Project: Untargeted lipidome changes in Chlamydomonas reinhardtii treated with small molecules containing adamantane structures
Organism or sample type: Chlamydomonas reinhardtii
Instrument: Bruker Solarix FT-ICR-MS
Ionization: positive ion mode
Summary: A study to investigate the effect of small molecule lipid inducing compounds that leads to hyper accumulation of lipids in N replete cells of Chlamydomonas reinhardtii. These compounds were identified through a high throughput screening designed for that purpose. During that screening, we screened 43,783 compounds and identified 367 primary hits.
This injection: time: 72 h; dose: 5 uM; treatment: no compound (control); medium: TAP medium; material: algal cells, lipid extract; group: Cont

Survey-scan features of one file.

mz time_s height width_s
1468.123 1595 9.7e7 19
793.592 1595 1.8e7 7
1468.905 1595 1.7e7 11
1467.690 1595 1.7e7 23
1467.777 1595 1.3e7 13
733.544 1595 1.3e7 17
734.543 1596 5.8e9 28
367.287 1596 5.3e8 27
367.303 1596 2.7e8 30
367.319 1596 2.1e8 27
244.876 1596 2.0e8 27
367.271 1596 1.8e8 34
244.868 1596 1.5e8 29
244.861 1596 7.6e7 31
244.883 1596 6.2e7 22
183.656 1596 4.8e7 10
183.660 1596 3.2e7 5
183.648 1596 2.4e7 15
183.652 1596 2.2e7 10
735.641 1596 2.2e7 11
183.906 1596 1.8e7 7
183.663 1596 1.7e7 16
183.910 1596 9.6e6 17
762.563 1596 8.7e6 16
367.814 1597 1.6e7 12
183.664 1597 1.6e7 3
183.656 1598 4.6e7 6
183.660 1598 3.1e7 7
735.521 1598 2.4e8 13
183.906 1598 1.7e7 6
183.903 1598 1.0e7 17
367.742 1598 8.9e6 22
183.652 1599 2.2e7 7
737.565 1599 1.5e7 29
928.573 1599 9.3e6 43
793.609 1601 2.8e7 29
245.214 1602 1.5e7 23
867.685 1602 1.1e7 22
866.627 1602 9.3e6 25
734.390 1602 7.3e7 18
734.637 1602 5.3e7 25
367.265 1602 3.6e7 18
245.182 1602 1.2e7 22
367.250 1602 1.1e7 17
734.582 1604 3.0e8 34
183.655 1604 4.3e7 11
183.660 1604 2.7e7 3
183.647 1604 2.1e7 11
183.664 1604 1.4e7 3
767.598 1604 1.0e7 7
735.698 1607 1.3e7 3
792.605 1608 4.4e7 17
183.658 1608 2.4e7 9
183.663 1608 1.2e7 3
737.534 1608 1.1e7 23
183.662 1610 1.2e7 3
736.562 1610 4.6e7 17
760.571 1610 3.1e7 34
766.609 1610 2.8e7 15
244.879 1610 2.0e7 15
735.672 1610 1.3e7 3
766.460 1610 9.0e6 14
183.661 1612 1.2e7 5
183.655 1612 3.0e7 5
244.889 1612 9.5e6 24
368.272 1613 1.0e7 53
367.308 1614 1.1e8 7
244.878 1614 4.1e7 6
760.534 1614 3.6e7 14
766.574 1614 2.7e7 15
792.564 1614 2.5e7 19
842.676 1614 1.1e7 11
183.660 1614 1.0e7 6
183.646 1614 3.4e7 7
244.854 1614 2.9e7 32
736.588 1614 1.9e7 25
244.870 1615 7.7e7 9
244.848 1615 2.3e7 9
183.643 1615 1.6e7 6
367.248 1615 1.6e7 7
735.649 1615 8.6e6 5
868.689 1616 2.5e7 11
734.664 1616 1.4e7 5
736.478 1617 1.3e7 24
183.649 1618 1.2e7 5
734.712 1618 8.6e6 5
868.710 1620 2.9e7 10
868.637 1620 2.8e7 17
868.570 1620 1.3e7 15
434.329 1620 8.6e6 15
734.554 1621 5.0e8 11
842.627 1621 1.6e7 16
842.683 1621 1.5e7 9
244.860 1625 1.1e7 7
734.474 1626 8.5e7 23
1455.846 1627 1.3e7 44
1454.842 1631 1.5e7 45
871.521 1631 1.0e7 19
844.636 1632 1.9e7 23
735.548 1634 5.9e7 5
735.523 1634 4.1e7 8
367.280 1634 1.2e7 7
845.720 1638 1.5e7 19
760.479 1638 1.1e7 43
734.557 1639 9.4e7 12
844.687 1639 3.2e7 14
870.645 1639 3.2e7 21
844.579 1639 1.6e7 19
435.337 1639 1.2e7 18
870.585 1640 2.2e7 17
844.717 1640 2.7e7 9
871.734 1640 2.3e7 19
870.698 1641 4.0e7 18
761.596 1643 1.0e7 15
784.693 1646 1.0e7 7
1456.856 1650 9.7e6 71
783.690 1652 6.7e7 13
846.702 1655 3.9e7 19
872.748 1655 3.3e7 20
846.594 1655 2.1e7 19
872.600 1655 1.7e7 22
846.734 1656 3.5e7 17
423.339 1656 1.1e7 18
873.718 1656 1.6e7 13
1611.368 1658 1.2e7 16
848.710 1658 9.3e6 11
436.345 1658 9.3e6 20
846.653 1659 3.0e7 17
872.664 1659 2.9e7 20
783.676 1660 1.2e8 5
391.352 1660 2.5e7 12
785.694 1660 1.1e7 14
850.766 1662 9.8e6 5
783.712 1662 7.2e7 7
1549.205 1663 2.0e7 11
782.639 1664 1.4e8 13
1547.339 1664 1.1e8 12
391.343 1664 2.6e7 11
1547.107 1664 2.5e7 9
1547.881 1664 2.4e7 13
1546.877 1664 2.2e7 13
823.703 1664 9.1e6 24
782.679 1664 2.1e8 13
782.587 1664 8.1e7 21
391.330 1664 7.5e7 11
784.713 1664 1.8e7 15
260.894 1664 1.1e7 11
734.515 1664 1.0e7 10
195.674 1664 8.5e6 11
823.655 1665 8.6e6 16
782.708 1666 1.1e8 19
1548.198 1666 3.5e7 13
784.592 1668 1.3e7 15
392.333 1668 1.2e7 7
782.490 1669 1.5e7 9
783.690 1670 1.3e8 6
748.593 1670 1.1e7 25
736.594 1670 1.6e7 12
850.763 1670 1.0e7 5
391.354 1672 8.7e6 5
734.550 1673 1.9e7 23
710.580 1674 5.6e7 49
848.666 1674 2.1e7 15
848.712 1674 3.3e7 13
874.676 1674 1.3e7 20
848.609 1676 1.9e7 13
874.762 1676 1.5e7 18
424.347 1676 9.1e6 13
874.728 1676 1.3e7 7
748.566 1679 1.0e7 25
782.684 1680 2.5e7 5
734.517 1680 1.0e7 20
711.563 1681 3.1e7 11
710.547 1686 6.7e7 4
710.481 1686 3.5e7 49
711.483 1688 1.6e7 49
355.270 1690 1.9e7 45
850.731 1693 4.3e7 15
876.776 1693 1.5e7 17
851.716 1693 2.5e7 5
850.677 1693 2.4e7 10
850.624 1693 2.4e7 16
425.355 1693 1.2e7 15
850.763 1694 3.9e7 13
876.691 1694 1.5e7 13
710.555 1698 7.6e7 27
711.550 1698 3.3e7 33
355.286 1699 8.8e6 36
850.690 1700 1.5e7 6
710.541 1705 5.9e7 6
368.286 1705 9.1e6 45
368.276 1706 2.2e7 60
736.528 1707 5.1e7 50
1032.672 1707 8.8e6 13
711.562 1708 2.1e7 25
1032.877 1708 1.8e7 12
736.558 1709 9.8e7 47
1006.862 1709 3.0e7 12
1006.668 1709 1.4e7 13
368.777 1710 1.1e7 59
1006.766 1711 1.6e7 13
738.564 1711 1.2e7 49
737.561 1716 4.8e7 47
736.488 1716 4.1e7 65
368.293 1716 1.2e7 45
737.550 1767 9.2e6 12
762.566 1787 1.1e7 5
762.541 1794 9.1e6 100
762.582 1803 1.2e7 97
788.847 1981 1.2e7 6
738.581 2055 2.1e7 121
738.609 2055 8.8e6 15
739.585 2071 1.1e7 110
738.608 2071 8.8e6 9
738.502 2071 1.2e7 128
